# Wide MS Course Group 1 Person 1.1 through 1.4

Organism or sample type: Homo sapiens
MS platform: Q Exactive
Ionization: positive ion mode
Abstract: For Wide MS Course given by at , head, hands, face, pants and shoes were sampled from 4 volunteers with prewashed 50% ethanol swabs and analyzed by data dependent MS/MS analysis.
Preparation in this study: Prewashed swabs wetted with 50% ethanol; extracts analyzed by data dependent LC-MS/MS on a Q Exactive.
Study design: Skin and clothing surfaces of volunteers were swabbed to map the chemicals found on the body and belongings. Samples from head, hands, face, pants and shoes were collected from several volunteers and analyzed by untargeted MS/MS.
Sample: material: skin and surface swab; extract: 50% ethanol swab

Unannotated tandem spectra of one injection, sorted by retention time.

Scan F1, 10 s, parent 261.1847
149.0233 33
205.1249 10
213.8833 5
261.1847 100

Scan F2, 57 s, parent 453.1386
85.0298 4
123.0460 53
124.0500 2
139.0410 100
140.0443 10
144.0059 2
146.0615 3
147.0462 12
147.8151 2
151.0403 3
163.0416 3
165.0574 23
169.0522 2
188.0736 14
207.0672 4
227.0833 7
291.0918 28
292.0940 3
302.7841 2
363.7995 2

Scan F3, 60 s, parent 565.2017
118.0666 2
144.0825 4
146.0619 19
147.0652 2
159.0939 3
188.0475 3
188.0705 100
189.0739 12
205.0972 28
206.1008 5

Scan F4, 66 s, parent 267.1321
75.0643 4
81.0711 2
84.0455 5
87.0457 2
95.0503 3
95.0868 3
99.0452 3
103.0402 2
109.0660 3
110.0724 2
120.0810 61
121.0852 2
136.0632 3
166.0862 100
167.0921 11
199.0301 2
203.1212 6
209.0804 4
209.1207 2
216.8939 3
221.1283 20
222.1334 2
231.1394 2
244.8891 3
245.0145 8
249.1265 9
249.1507 3
250.1306 2
257.0842 8
262.9703 3

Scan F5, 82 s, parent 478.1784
90.0351 2
113.0726 11
115.0875 4
116.0721 3
123.0455 3
151.0405 4
159.0763 100
160.0814 7
176.1028 70
177.1081 4
184.0746 5
185.0809 16
190.7942 2
249.1607 4
359.0049 3
466.4410 2

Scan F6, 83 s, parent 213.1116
79.0557 9
81.0713 18
83.0504 8
84.9603 18
91.0556 13
93.0704 15
95.0506 20
95.0860 17
97.0663 9
99.0445 17
105.0714 13
107.0505 8
107.0859 47
109.0651 29
111.0821 11
121.1013 13
123.0806 22
125.0614 10
131.0855 19
133.1025 12
135.0821 26
137.0616 14
149.0962 36
151.0396 13
151.0754 55
153.0910 48
155.0724 10
167.0702 18
167.1086 8
169.0859 100
170.0916 12
176.9407 10
177.0909 40
195.1015 93
196.1062 16
213.1099 66

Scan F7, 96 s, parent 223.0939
85.0662 2
86.0978 2
87.0454 2
93.0713 2
95.0506 4
97.0663 2
99.0444 5
107.0859 4
109.0663 4
111.0819 2
119.0870 3
121.0665 2
121.1027 2
123.0807 4
125.0614 2
135.0822 2
136.1123 3
137.0612 2
145.1031 2
147.0804 3
149.0982 4
155.9746 4
161.0957 2
163.0773 2
163.1116 3
165.0934 4
177.0934 2
177.9590 2
179.1092 2
200.9726 2
201.0464 2
205.0878 2
205.1225 3
207.1007 4
207.1412 4
223.0940 100

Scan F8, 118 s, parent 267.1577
81.0705 19
85.0654 14
89.0603 16
93.0705 16
95.0507 20
95.0860 21
97.0652 15
99.0444 45
101.0612 20
105.0715 15
107.0858 22
109.0651 29
111.0808 21
119.0859 15
121.1015 17
123.0806 36
125.0598 20
135.0822 20
139.0754 14
141.0910 23
145.1031 18
149.0961 28
153.0910 13
167.1069 30
173.0962 25
189.1302 23
191.1067 44
207.1382 19
209.1171 100
210.1211 15
211.0785 30
213.1273 15
231.1417 24
249.1160 22
249.1484 62
250.1522 14

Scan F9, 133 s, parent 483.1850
137.0598 100

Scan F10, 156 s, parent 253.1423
81.0705 11
85.0653 7
93.0703 11
95.0506 15
95.0859 9
97.0651 10
99.0455 13
105.0702 9
107.0858 16
109.0663 23
111.0807 12
119.0871 7
121.0650 12
121.1012 7
123.0443 7
123.0805 12
125.0613 10
125.0963 7
127.0755 12
131.0874 8
133.1029 9
135.0805 17
147.1166 10
149.0961 11
159.0804 7
167.1065 8
175.1118 19
177.0908 7
189.1301 10
193.1252 8
207.1029 11
209.1171 16
211.0755 7
217.1257 17
235.1472 17
253.1409 100

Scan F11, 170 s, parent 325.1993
81.0704 3
85.0654 5
89.0602 4
93.0704 4
95.0496 5
95.0860 5
97.0652 3
99.0445 10
107.0495 3
107.0859 6
109.0651 6
109.1016 3
111.0807 3
117.0913 5
119.0857 3
121.1014 4
123.0806 7
125.0963 7
127.0756 3
133.0858 3
133.1029 3
135.0805 4
137.0599 4
141.0910 3
149.0961 4
151.0754 3
153.0910 3
163.0752 4
163.1116 4
165.0910 4
167.1067 4
181.0495 5
183.1014 3
261.0416 4
291.1999 3
325.1982 100

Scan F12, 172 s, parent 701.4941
81.0348 1
137.0609 1
151.0410 1
181.0494 11
701.4932 100
